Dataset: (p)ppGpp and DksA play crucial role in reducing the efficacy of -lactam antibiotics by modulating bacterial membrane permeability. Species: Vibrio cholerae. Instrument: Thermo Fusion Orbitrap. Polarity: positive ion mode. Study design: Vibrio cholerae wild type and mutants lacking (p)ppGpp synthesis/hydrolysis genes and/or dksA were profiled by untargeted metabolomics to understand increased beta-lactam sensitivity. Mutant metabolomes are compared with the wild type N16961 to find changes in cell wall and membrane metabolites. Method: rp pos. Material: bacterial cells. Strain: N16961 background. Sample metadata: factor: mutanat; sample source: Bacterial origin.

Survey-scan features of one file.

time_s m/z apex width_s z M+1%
676 750.7333 1.1e4 59 - -
678 678.4710 3.8e4 12 1 32
678 404.3736 3.3e4 7 - -
678 746.5683 2.7e4 44 - -
678 584.4365 2.7e4 7 - -
678 387.3471 2.7e4 9 - -
678 545.3658 2.1e4 7 - -
678 751.5181 1.7e4 11 - -
680 597.4576 3.7e4 11 - -
680 702.5348 3.7e4 11 1 39
680 707.4910 2.9e4 14 1 43
680 355.2819 2.7e4 9 - -
680 496.3844 2.6e4 9 - -
680 452.3582 2.5e4 7 - -
680 540.4108 2.4e4 9 - -
680 501.3399 2.3e4 11 - -
680 641.4827 2.3e4 11 - -
680 685.5092 1.2e4 9 - -
682 291.1956 3.6e4 7 - -
682 413.2875 3.4e4 7 - -
682 408.3321 2.6e4 11 - -
682 717.9672 2.5e4 23 - -
682 457.3137 2.4e4 14 - -
682 179.0703 2.4e4 14 - -
682 790.5868 1.3e4 9 - -
682 690.7146 1.1e4 23 - -
682 690.7008 1.1e4 16 - -
682 689.4016 9.2e3 12 - -
683 690.7313 2.8e4 20 1 41
683 449.2665 2.3e4 7 - -
683 690.2902 2.3e4 23 1 42
683 356.3160 2.1e4 11 - -
683 790.4310 8.8e3 18 - -
683 372.2185 6.8e3 9 - -
683 625.5516 6.3e3 7 - -
683 144.1383 5.4e3 9 - -
685 378.3347 3.1e4 7 - -
685 368.4252 2.4e4 20 1 36
685 749.5149 1.8e4 23 - -
685 690.7385 1.7e4 13 1 69
685 366.7271 1.2e4 20 - -
685 354.3368 1.1e4 7 - -
685 172.7505 8.3e3 14 - -
685 155.1067 6.4e3 14 - -
687 695.3528 2.8e4 11 - -
687 357.7404 1.8e4 27 - -
687 403.7378 1.4e4 23 - -
687 718.9675 1.2e4 16 - -
687 708.9737 1.1e4 27 - -
687 285.2214 8.0e3 32 - -
687 980.6641 7.7e3 16 - -
687 826.6078 7.5e3 9 - -
687 424.4514 6.5e3 16 - -
689 427.2515 2.1e4 9 - -
689 690.2767 1.7e4 20 - -
689 559.8916 1.3e4 7 - -
689 728.4643 1.2e4 41 - -
689 374.7148 6.9e3 12 - -
689 223.2057 6.4e3 11 - -
691 472.8351 1.5e4 25 2 60
691 102.0996 1.3e4 43 - -
691 734.4710 9.9e3 48 - -
691 277.2649 6.2e3 14 - -
691 175.9852 6.1e3 69 - -
692 419.2557 3.6e4 7 - -
692 363.1965 3.4e4 18 1 22
692 437.2664 3.3e4 7 - -
692 736.5125 2.6e4 14 - -
692 385.1784 1.8e4 16 - -
692 774.4579 1.7e4 32 - -
692 732.5553 1.6e4 25 1 50
692 411.1876 1.5e4 11 - -
692 358.2416 1.3e4 20 - -
692 560.4710 9.6e3 9 - -
692 427.3033 9.5e3 12 - -
692 299.2581 7.8e3 14 - -
694 275.2370 1.9e4 27 - -
694 704.4865 1.8e4 16 - -
694 75.0442 1.5e4 144 - -
694 447.3467 1.3e4 21 - -
694 429.1983 9.0e3 36 - -
694 882.5700 8.5e3 14 - -
694 531.4077 7.9e3 9 - -
694 593.5979 5.6e3 11 - -
696 326.3054 3.1e4 9 - -
696 715.0011 2.2e4 16 2 74
696 565.5668 1.3e4 25 - -
696 311.2572 1.2e4 62 - -
696 730.4752 1.2e4 10 2 72
696 597.5453 1.1e4 25 - -
696 344.2617 1.1e4 20 - -
696 747.5734 1.1e4 27 - -
696 240.1651 7.8e3 12 - -
698 552.4134 3.4e4 7 - -
698 724.9765 3.4e4 18 2 68
698 615.4960 3.4e4 18 1 48
698 547.4584 3.2e4 7 - -
698 551.5039 2.6e4 23 - -
698 741.5248 2.5e4 20 - -
698 355.2329 2.5e4 5 - -
